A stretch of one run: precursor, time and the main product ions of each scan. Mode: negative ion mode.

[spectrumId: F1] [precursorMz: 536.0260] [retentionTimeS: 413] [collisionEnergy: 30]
         m/z          int
-------------------------
     257.079           31
     260.867           93
     438.046           40
     438.057          100
$$$$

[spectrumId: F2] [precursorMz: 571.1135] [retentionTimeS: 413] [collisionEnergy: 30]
         m/z          int
-------------------------
      96.963          100
     238.889           90
$$$$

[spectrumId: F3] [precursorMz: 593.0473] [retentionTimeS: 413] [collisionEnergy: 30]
         m/z          int
-------------------------
     296.079           18
     314.094            6
     314.109            6
     346.071           61
     380.060            7
     495.083          100
$$$$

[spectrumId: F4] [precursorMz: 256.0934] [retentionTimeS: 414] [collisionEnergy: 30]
         m/z          int
-------------------------
      96.962          100
$$$$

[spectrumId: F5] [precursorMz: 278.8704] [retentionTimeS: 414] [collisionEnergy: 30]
         m/z          int
-------------------------
     260.861          100
     260.903            8
$$$$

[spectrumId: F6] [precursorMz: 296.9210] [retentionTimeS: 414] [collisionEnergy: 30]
         m/z          int
-------------------------
      96.959          100
     156.928            7
     174.931           22
     198.956           10
$$$$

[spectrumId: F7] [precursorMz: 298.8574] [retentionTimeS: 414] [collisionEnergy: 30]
         m/z          int
-------------------------
     280.847          100
$$$$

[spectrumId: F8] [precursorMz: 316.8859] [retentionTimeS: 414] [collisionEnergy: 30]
         m/z          int
-------------------------
     236.902            6
     280.849          100
     298.854           14
$$$$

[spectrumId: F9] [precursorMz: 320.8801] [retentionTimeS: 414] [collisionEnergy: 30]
         m/z          int
-------------------------
     260.861          100
$$$$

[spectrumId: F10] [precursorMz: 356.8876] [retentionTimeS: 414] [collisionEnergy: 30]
         m/z          int
-------------------------
      59.016          100
      96.960           88
     158.923           62
$$$$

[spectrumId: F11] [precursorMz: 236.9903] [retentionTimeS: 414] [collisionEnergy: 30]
         m/z          int
-------------------------
     158.962          100
$$$$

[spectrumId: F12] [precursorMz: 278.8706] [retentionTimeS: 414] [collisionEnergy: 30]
         m/z          int
-------------------------
     260.858          100
$$$$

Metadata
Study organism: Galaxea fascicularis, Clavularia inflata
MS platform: ABI Sciex 6600 TripleTOF
Treatment: control (27 °C)
Method: HILIC, negative mode
Material: whole coral holobiont
Time: 72 h
Study: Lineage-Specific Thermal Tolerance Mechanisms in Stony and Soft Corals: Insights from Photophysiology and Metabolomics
